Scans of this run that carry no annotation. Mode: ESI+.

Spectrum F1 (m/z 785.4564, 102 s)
strong (>30%): 335.1717 447.1025 463.0901 463.1389 464.1442 590.9233 622.0387

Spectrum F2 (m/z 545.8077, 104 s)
strong (>30%): 161.1312 255.2117 414.3351 457.2046 527.7639
medium (5-30%): 97.0267 145.0503 147.1146 162.1362 256.2159 273.2213 415.3407 432.3466 435.2762 457.7147 458.2144 479.1380 528.2631

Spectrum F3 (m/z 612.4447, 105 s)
strong (>30%): 255.2114 576.3912 577.3923
medium (5-30%): 161.1314 163.1118 256.2144 273.2229 303.0486 435.2707 436.2811 547.3622 578.3967 594.4020 595.4119
weak (<5%): 145.0997 159.1190 432.3478 596.4108

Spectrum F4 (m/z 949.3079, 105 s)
strong (>30%): 207.0667 303.0511
medium (5-30%): 167.0341 175.0351 208.0674 219.0638 275.0899 304.0517 321.0933 479.0998 507.0908 508.0901 603.1216 604.1187 621.1248 622.1246 639.1263 640.1366

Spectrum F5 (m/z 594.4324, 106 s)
strong (>30%): 255.2111 576.3896 577.3917
medium (5-30%): 161.1322 256.2146 273.2209 435.2750 436.2779 578.3938
weak (<5%): 145.1006 147.1172 149.0959 159.1181 547.3651

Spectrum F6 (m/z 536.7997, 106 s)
strong (>30%): 161.1327 457.2064 457.7086 527.7626 528.2655
medium (5-30%): 107.0852 145.0496 147.1169 162.1371 255.2117 273.2219 414.3370 415.3365 432.3450 435.2769 458.2112 479.1365 528.7662

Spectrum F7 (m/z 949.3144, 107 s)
strong (>30%): 207.0663 303.0512
medium (5-30%): 97.0289 167.0347 208.0708 219.0642 275.0960 304.0544 321.0954 339.1112 479.1016 507.0961 603.1143 604.1149 621.1218 622.1355 639.1337 640.1530

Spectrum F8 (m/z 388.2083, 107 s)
strong (>30%): 133.0635 191.0711
medium (5-30%): 86.0964 107.0401 107.0570 112.0865 137.0686 153.0559 177.0997 179.0753 190.0896 191.0340 192.0711 227.9896 233.0877 353.1682 370.1820 371.1631

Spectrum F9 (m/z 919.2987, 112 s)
strong (>30%): 177.0547 303.0505
medium (5-30%): 167.0321 245.0839 291.0880 304.0544
weak (<5%): 145.0318 145.0419 178.0577 199.0742 243.0859 273.0743 292.0901 305.0599 309.0943 622.0336

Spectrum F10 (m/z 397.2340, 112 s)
strong (>30%): 272.1284
medium (5-30%): 115.9575 131.9765 133.9672 150.0923 151.9814 212.1056 215.0776 272.0912 273.1259 337.2082 373.9646
weak (<5%): 162.0929 191.0603 214.0641 233.0846 339.2302 393.9737

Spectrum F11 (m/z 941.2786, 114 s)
strong (>30%): 639.1898 640.1917
medium (5-30%): 177.0517 291.0887 303.0479 304.0329 321.1335 325.0263 331.1029 339.2289 493.1456 558.9998 639.0889 640.1107 641.1933
weak (<5%): 337.2047 359.0603 545.2513

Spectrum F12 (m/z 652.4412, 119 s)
strong (>30%): 255.2099 592.3834 593.3868
medium (5-30%): 161.0983 256.2157 273.2159 435.2745 545.3483 546.3447 574.3729 575.3768 594.3864 634.3965
weak (<5%): 147.1180 161.1331 165.0903 178.1241 635.3880

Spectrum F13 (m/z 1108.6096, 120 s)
strong (>30%): 1048.5283 1049.5297
medium (5-30%): 145.0491 163.0562 255.2225 273.2135 295.0994 383.2977 412.3297 430.3279 858.5532 1030.4532 1030.5126 1031.5315 1048.6326 1050.5262 1090.5293 1091.5382

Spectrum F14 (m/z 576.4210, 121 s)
strong (>30%): 97.0313 147.1154 253.1935 255.2109 558.3775 574.3745
medium (5-30%): 109.0987 136.0831 157.0948 160.1207 161.1308 254.1984 271.2061 299.0562 339.2101 435.2718 559.3677 560.4066

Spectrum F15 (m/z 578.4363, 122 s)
strong (>30%): 255.2112 560.3947
medium (5-30%): 114.0906 145.1021 147.1168 159.1178 161.1327 173.1326 256.2141 273.2232 435.2727 436.2773 561.3940 576.3925
weak (<5%): 126.1267 257.2176 381.3101 562.4055

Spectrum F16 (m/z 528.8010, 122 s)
strong (>30%): 161.1327 255.2119 416.3518 417.3552 457.2076 457.7058 519.7659 520.2714
medium (5-30%): 97.0271 114.0892 124.1110 127.0383 133.1020 145.0497 147.1174 162.1362 479.1425 520.7678

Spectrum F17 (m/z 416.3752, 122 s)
strong (>30%): 161.1326 255.2099 273.2207 398.3418
medium (5-30%): 98.0951 107.0863 114.0915 121.1028 135.1185 147.1210 151.1166 162.1330 173.1334 213.1650 274.2245 275.2367 399.3459 414.3366

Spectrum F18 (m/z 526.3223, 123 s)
strong (>30%): 161.1329 255.2126 416.3504 417.3596 457.2086
medium (5-30%): 97.0263 114.0908 115.0387 124.1120 126.1255 145.0474 147.1165 159.1161 273.2232 457.7136 479.1395 519.7680 520.2653

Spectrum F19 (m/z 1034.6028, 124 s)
strong (>30%): 416.3571 417.3581 435.2753 578.4056 1032.5334
medium (5-30%): 144.1341 145.0413 181.0465 221.0985 398.3395 544.0839 940.9384

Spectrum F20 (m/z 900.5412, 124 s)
strong (>30%): 145.0502 255.2092 287.0559 291.0861 414.3385 415.3422
medium (5-30%): 146.0485 163.0599 177.0576 256.1995 273.2236 288.0604 303.0455 396.3261 576.4033 595.1196 596.1125 647.8893

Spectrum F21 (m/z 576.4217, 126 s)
strong (>30%): 255.2129
medium (5-30%): 147.1164 159.1171 161.1325 256.2159 273.2209 396.3273 414.3381 435.2768
weak (<5%): 97.0266 140.1066 142.1245 149.1301 173.1331 339.2232 397.3344 415.3427 436.2805

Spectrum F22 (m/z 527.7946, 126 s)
strong (>30%): 142.1217 161.1340 255.2117 414.3365 457.2056 457.7011
medium (5-30%): 97.0275 124.1137 140.1059 141.1112 145.0497 145.1007 147.1162 162.1368 396.3249 415.3424 458.2051 479.1363

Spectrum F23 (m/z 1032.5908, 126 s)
strong (>30%): 163.0586 255.2125 396.3275 414.3390 1028.5068 1029.4987
medium (5-30%): 115.0401 127.0412 142.1208 145.0499 161.1291 273.2235 274.2300 397.3323 415.3391 576.3864 577.3931 1030.5341

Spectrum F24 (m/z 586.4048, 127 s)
strong (>30%): 136.1118 568.3645
medium (5-30%): 97.0327 120.0831 134.0946 135.0974 140.1075 147.1157 157.1029 159.1204 163.0352 253.1977 254.2024 558.0168 559.0242 569.3685 570.3098 570.3918

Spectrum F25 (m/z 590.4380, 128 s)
strong (>30%): 140.1073 255.2106 435.2758 572.3920 574.3779
medium (5-30%): 141.1122 142.0828 147.1165 161.1364 253.1985 254.1940 273.2225 339.2195 570.3921 571.3808 573.4025 575.3968 588.3868

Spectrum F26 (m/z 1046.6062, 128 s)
strong (>30%): 140.1075 1030.5078 1044.5214
medium (5-30%): 163.0611 253.1953 255.2085 273.2207 295.0933 309.1325 325.1156 410.3242 412.3195 603.0849 622.0169 1002.5198 1026.5334 1043.5189 1044.6366

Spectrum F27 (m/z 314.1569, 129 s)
strong (>30%): 117.0346 121.0644 145.0278 149.0590 177.0546
medium (5-30%): 91.0535 93.0679 103.0556 118.0368 122.0657 134.0377 146.0340 178.0590
weak (<5%): 105.0304 113.8733 166.0846 194.0783 264.0710

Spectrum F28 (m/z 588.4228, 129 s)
strong (>30%): 136.1120 255.2120 570.3802 571.3812
medium (5-30%): 134.0959 135.0979 140.1071 145.1008 161.1337 253.1990 435.2781 558.0184 572.3840
weak (<5%): 137.1200 256.2156 273.2268 296.1483 574.3904

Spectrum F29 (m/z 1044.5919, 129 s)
strong (>30%): 140.1057 255.2107 1026.5244 1027.5310 1030.5378
medium (5-30%): 136.1120 145.0999 163.0610 271.2066 273.2180 303.0553 325.1138 412.3111 435.2683 603.0638 622.0292 1028.4924 1028.5282

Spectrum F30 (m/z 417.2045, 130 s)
strong (>30%): 107.0488 188.0708 294.1131
medium (5-30%): 130.0639 144.0816 146.0611 189.0736 234.0928 235.0936 295.1168
weak (<5%): 108.0518 131.0694 147.0643 158.0622 159.0906 200.0709 205.0983 248.1053

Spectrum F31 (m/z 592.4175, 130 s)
strong (>30%): 140.1069 161.1325 255.2113 574.3699
medium (5-30%): 141.1105 147.1170 162.1322 173.1359 253.1949 256.2133 273.2243 435.2761 436.2825 546.3810 571.3835 575.3796 589.3841 590.4026

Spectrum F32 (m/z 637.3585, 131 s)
strong (>30%): 343.1637 344.1730
medium (5-30%): 323.0917 345.1791 346.1811 469.2567 470.2661 512.2371 602.0280
weak (<5%): 120.0540 192.9325 201.0486 355.6880 496.2329 510.2238 513.2390 575.3780 576.3806

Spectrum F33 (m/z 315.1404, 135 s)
strong (>30%): 123.0437 133.0638 145.0639
medium (5-30%): 105.0691 107.0490 115.0527 117.0736 121.0673 146.0687 147.0421 161.0621 175.0190 177.0536 205.1041 209.0989 236.0907 261.0912 279.1032

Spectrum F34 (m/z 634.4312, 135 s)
strong (>30%): 253.1958 433.2601 574.3715 575.3772
medium (5-30%): 132.0905 149.0968 163.1092 177.0547 254.1997 271.2091 272.2125 434.2607 545.3560 546.3488 556.3678 576.3869 616.3878 617.3791

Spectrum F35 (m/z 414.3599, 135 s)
strong (>30%): 157.1009 253.1943 271.2062 396.3286 397.3321
medium (5-30%): 107.0873 126.1288 133.0997 145.1028 147.1172 158.1077 159.1169 161.1359 171.1138 175.1116 211.1483 254.1975 272.2079

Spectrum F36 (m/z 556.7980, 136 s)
strong (>30%): 456.1990 526.7563 527.2587
medium (5-30%): 131.0856 149.0965 157.1018 163.1115 253.1968 412.3201 456.7004 457.2023 517.7522 518.2473 518.7491 527.7609 528.2634
weak (<5%): 472.3423 512.2441

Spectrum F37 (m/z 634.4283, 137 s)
strong (>30%): 253.1963 574.3741 575.3780
medium (5-30%): 131.0845 147.1170 149.0962 157.1023 163.1123 254.2004 255.2100 271.2062 433.2598 545.3494 546.3513 556.3627 576.3868 616.3846 617.3864

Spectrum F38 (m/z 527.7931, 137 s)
strong (>30%): 253.1958 414.3381 456.1998 518.7603 519.2599
medium (5-30%): 97.0281 126.1273 127.0385 145.0497 147.1168 157.1012 159.1169 415.3409 456.7017 461.7445 462.2459 479.1382 519.7612

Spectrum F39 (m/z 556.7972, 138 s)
strong (>30%): 149.0958 237.0289 253.1983 363.0605 414.3368 526.7573 527.2548 527.7639 535.7448
medium (5-30%): 219.0184 279.0406 325.6848 381.0692 388.6997 415.3393 469.7307 528.2707 536.2502

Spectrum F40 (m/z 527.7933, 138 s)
strong (>30%): 253.1959 414.3375 456.1988 518.7591 519.2596
medium (5-30%): 97.0282 114.0913 126.1275 145.0494 147.1168 157.1013 415.3413 446.7383 456.7017 461.7428 462.2440 479.1377 519.7609

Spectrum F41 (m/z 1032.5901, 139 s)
strong (>30%): 396.3268 414.3372 576.3901
medium (5-30%): 115.0375 127.0388 133.0498 145.0494 163.0600 253.1956 271.2064 295.1039 325.1153 397.3304 415.3402 577.3944 870.4854 900.4935 1014.5258

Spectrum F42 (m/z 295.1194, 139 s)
strong (>30%): 85.0266 97.0283 115.0377
medium (5-30%): 109.0269 121.1003 127.0369 141.0706 145.0471
weak (<5%): 84.9552 94.0344 97.0030 99.0421 105.0557 111.0507 151.0646 167.0727 193.0480 242.0742

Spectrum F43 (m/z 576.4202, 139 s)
strong (>30%): 253.1956 255.2111 558.3787 559.3812 560.3929
medium (5-30%): 114.0908 124.1117 126.1273 133.1014 145.1003 147.1172 157.1010 159.1166 161.1323 254.1986 271.2061 433.2584 435.2736

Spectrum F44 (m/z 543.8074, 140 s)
strong (>30%): 145.0491 161.1320 255.2118 273.2212 414.3373 416.3548 474.3589 534.7706
medium (5-30%): 97.0278 127.0377 147.1171 149.0962 385.3132 415.3408 435.2743 472.2126 475.3594 535.2737

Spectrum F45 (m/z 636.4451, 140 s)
strong (>30%): 255.2114 576.3892 577.3926
medium (5-30%): 149.0961 161.1326 256.2148 273.2221 435.2745 436.2781 547.3627 548.3661 558.3791 578.3956 618.3997
weak (<5%): 131.0852 163.1119 559.3760 619.4033

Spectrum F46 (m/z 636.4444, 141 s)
strong (>30%): 255.2115 435.2750 576.3895 577.3925
medium (5-30%): 149.0961 161.1329 163.1123 256.2151 273.2222 436.2786 547.3633 548.3678 558.3796 578.3965 618.4005
weak (<5%): 131.0854 147.1166 619.4043

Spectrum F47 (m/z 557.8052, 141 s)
strong (>30%): 457.2073 457.7079 527.7643 528.2651
medium (5-30%): 131.0855 145.0501 149.0964 161.1327 163.1115 255.2115 273.2242 414.3367 416.3513 458.2119 470.7340 518.7604 519.2554 528.7675

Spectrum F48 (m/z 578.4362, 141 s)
strong (>30%): 255.2113 560.3942
medium (5-30%): 114.0909 126.1272 147.1166 159.1168 161.1327 173.1328 256.2146 273.2223 435.2741 436.2777 561.3965 562.3989
weak (<5%): 124.1120 145.0494 145.1013 162.1357

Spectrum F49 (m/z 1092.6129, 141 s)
strong (>30%): 1032.5347 1033.5391
medium (5-30%): 145.0494 149.0958 163.0610 255.2113 273.2224 1034.5431
weak (<5%): 133.0484 166.1227 295.1049 385.3123 414.3397 435.2758 1003.5053 1035.5491 1074.5472 1075.5516

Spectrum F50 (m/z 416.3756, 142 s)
strong (>30%): 161.1326 255.2113 273.2220 398.3425
medium (5-30%): 114.0910 124.1119 126.1267 133.1006 145.1009 147.1170 159.1172 162.1363 163.1118 173.1329 256.2151 274.2258 399.3452
weak (<5%): 135.1163

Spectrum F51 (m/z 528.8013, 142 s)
strong (>30%): 161.1327 255.2115 416.3528 457.2076 457.7095 519.7676 520.2673
medium (5-30%): 126.1276 127.0388 145.0499 147.1171 358.1730 417.3557 458.2102 462.7517 463.2538 479.1388 520.7690

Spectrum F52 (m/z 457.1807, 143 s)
strong (>30%): 85.0277 97.0281 115.0387 127.0384 145.0497
medium (5-30%): 99.0440 109.0283 128.0429 133.0493 146.0529 163.0605 223.0601 241.0718 259.0817
weak (<5%): 91.0389 98.0308 193.0499 295.1017

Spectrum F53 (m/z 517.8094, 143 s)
strong (>30%): 416.3526
medium (5-30%): 97.0281 115.0380 127.0386 145.0493 161.1324 255.2115 273.2217 417.3563
weak (<5%): 85.0286 126.1275 147.1167 163.0607 256.2147 398.3424 418.3600 435.2744

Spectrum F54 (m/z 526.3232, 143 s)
strong (>30%): 161.1328 255.2120 416.3532 457.2075 457.7090 519.7677 520.2668
medium (5-30%): 97.0279 115.0388 126.1276 127.0392 145.0497 147.1170 358.1740 417.3565 462.7515 479.1385 520.7684

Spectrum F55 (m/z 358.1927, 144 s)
strong (>30%): 161.1319 201.0083 219.0185 237.0298 255.2115 279.0410
medium (5-30%): 105.0715 147.1169 158.9956 159.1161 170.9970 173.1332 177.0075 189.0087 213.0067 255.0418 261.0301 273.2220

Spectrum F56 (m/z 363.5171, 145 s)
strong (>30%): 161.1340 176.9849 186.9684 198.9714 216.9803 234.9912 255.2135 277.0010
medium (5-30%): 97.0281 150.9736 173.1322 174.9667 202.9638 204.9815 235.9905 253.0027 273.2199 289.0009

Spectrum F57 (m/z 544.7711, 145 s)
strong (>30%): 275.9941 416.3533
medium (5-30%): 127.0369 145.0490 161.1343 234.9944 255.2122 273.2227 276.9994 287.9904 288.9991 290.0073 378.0273 398.3398 414.3381 417.3571 435.2765 474.3629

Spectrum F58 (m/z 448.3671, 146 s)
strong (>30%): 273.2214 430.3315
medium (5-30%): 161.1335 255.2119 274.2269 383.2940 431.3359 432.3418
weak (<5%): 128.0711 140.1087 147.1155 156.0997 159.1161 162.1381 256.2140 325.1560 412.3214 416.3477

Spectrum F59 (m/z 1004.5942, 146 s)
strong (>30%): 273.2241 416.3548 417.3537 578.4111 1002.5216
medium (5-30%): 114.0928 127.0435 163.0607 211.0597 241.0728 255.2112 259.0828 295.1051 398.3475 435.2715 986.5386

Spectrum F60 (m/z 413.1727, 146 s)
strong (>30%): 161.1337 255.2120 273.2218 398.3419
medium (5-30%): 107.0508 107.0816 119.0852 124.1120 126.1291 145.0269 147.1158 159.1170 163.1127 253.1996 271.2086 367.1465 368.1514 399.3284

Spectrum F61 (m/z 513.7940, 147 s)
strong (>30%): 161.1319 255.2125 416.3517 417.3618 442.2082 442.6989 449.1277 504.7624 505.2561
medium (5-30%): 97.0275 105.0684 114.0901 115.0379 126.1279 145.0488 147.1160 273.2216 443.2110

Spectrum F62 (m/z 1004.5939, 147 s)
strong (>30%): 273.2227 398.3386 416.3534
medium (5-30%): 97.0279 115.0376 127.0388 163.0632 211.0554 223.0620 241.0766 255.2135 295.1057 417.3598 435.2723 578.4042 986.5197 987.5394 1002.5211

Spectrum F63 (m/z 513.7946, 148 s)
strong (>30%): 114.0921 161.1333 255.2123 416.3506 442.2024 449.1286
medium (5-30%): 96.0778 97.0283 105.0683 107.0858 115.0392 126.1225 145.1030 147.1203 273.2203 417.3573 442.7026 447.7473

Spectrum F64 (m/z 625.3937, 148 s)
strong (>30%): 622.0297 623.0335
medium (5-30%): 468.2502 477.9903 540.0071 558.0186 593.3324
weak (<5%): 344.1751 351.9626 393.9728 413.9778 415.9721 455.9891 469.2529 475.9958 541.0099

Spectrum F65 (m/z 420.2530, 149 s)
strong (>30%): 295.1444
medium (5-30%): 235.1219 274.2267 296.1487 399.3453 416.3614 417.3556 418.3605
weak (<5%): 121.0655 126.0928 161.1358 162.1318 221.1064 236.1242 256.2096 277.0999 284.1013 398.3536

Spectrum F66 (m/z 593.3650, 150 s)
strong (>30%): 343.1663 344.1736
medium (5-30%): 345.1774 468.2505 469.2562 470.2597
weak (<5%): 271.1445 346.1832 590.4067 591.4079

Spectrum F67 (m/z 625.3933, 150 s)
strong (>30%): 622.0292 623.0321
medium (5-30%): 468.2494 477.9904 540.0065 593.3325
weak (<5%): 331.9542 344.1738 393.9716 413.9762 415.9744 455.9869 469.2531 475.9957 541.0091 558.0174 594.3367

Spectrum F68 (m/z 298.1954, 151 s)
strong (>30%): 166.0872 211.1241 212.1310 213.1398 225.1384 271.1428 272.1533 285.1602
medium (5-30%): 124.0745 126.0903 152.0702 178.0863 180.1027 226.1478 227.1528 269.1305 270.1405 286.1647

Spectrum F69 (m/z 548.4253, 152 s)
strong (>30%): 161.1336 255.2108 530.3841
medium (5-30%): 114.0903 145.1022 147.1203 151.1051 187.1505 205.0612 215.1774 227.1809 256.2095 311.0869 398.3386 405.2548 494.0034 530.3319 531.3915

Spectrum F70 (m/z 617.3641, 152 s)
strong (>30%): 190.0850 202.0839 315.1685 327.1682 367.1646 492.2479 493.2485
medium (5-30%): 148.0728 281.1612 313.1520 316.1713 325.1569 328.1759 345.1837 448.2594 470.2691 540.0099 595.3580

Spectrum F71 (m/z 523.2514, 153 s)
strong (>30%): 107.0483 236.1081 294.1136
medium (5-30%): 188.0701 237.1101 272.1539 295.1176 400.1580 401.1589
weak (<5%): 234.0945 252.1029 296.1102 311.1369 340.1439 402.1608 430.3715

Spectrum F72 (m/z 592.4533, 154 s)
strong (>30%): 345.1814 470.2659
medium (5-30%): 166.0872 255.2120 299.1412 300.1834 344.1727 346.1840 466.2351 471.2682 574.4104
weak (<5%): 126.0904 180.1034 299.1751 303.1687 343.1661 467.2391 575.4099

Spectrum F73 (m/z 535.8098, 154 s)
strong (>30%): 115.0393 138.1301 140.1444 147.1174 161.1310 163.0544 179.1413 181.0465 255.2106 271.1120 329.0789 430.3684 431.3707 479.1470 526.7742 527.2696
medium (5-30%): 111.0839 141.1485

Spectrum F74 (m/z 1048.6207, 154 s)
strong (>30%): 120.0775 145.0495 163.0552 255.2061 256.2138 325.1208 430.3728 622.0300 633.1870 821.3381 1032.5696 1034.5513

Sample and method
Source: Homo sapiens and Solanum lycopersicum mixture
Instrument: maXis
Preparation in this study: Extraction in 70/30 MeOH/water, Oasis HLB SPE, resuspension with amitriptyline internal standard. UHPLC on Kinetex C18 or C18 polar columns, Maxis II qTOF, positive mode, triplicate injections.
Material: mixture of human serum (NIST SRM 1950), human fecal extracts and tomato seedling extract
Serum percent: 0
Extract: 70/30 methanol/water, SPE Oasis HLB
Project: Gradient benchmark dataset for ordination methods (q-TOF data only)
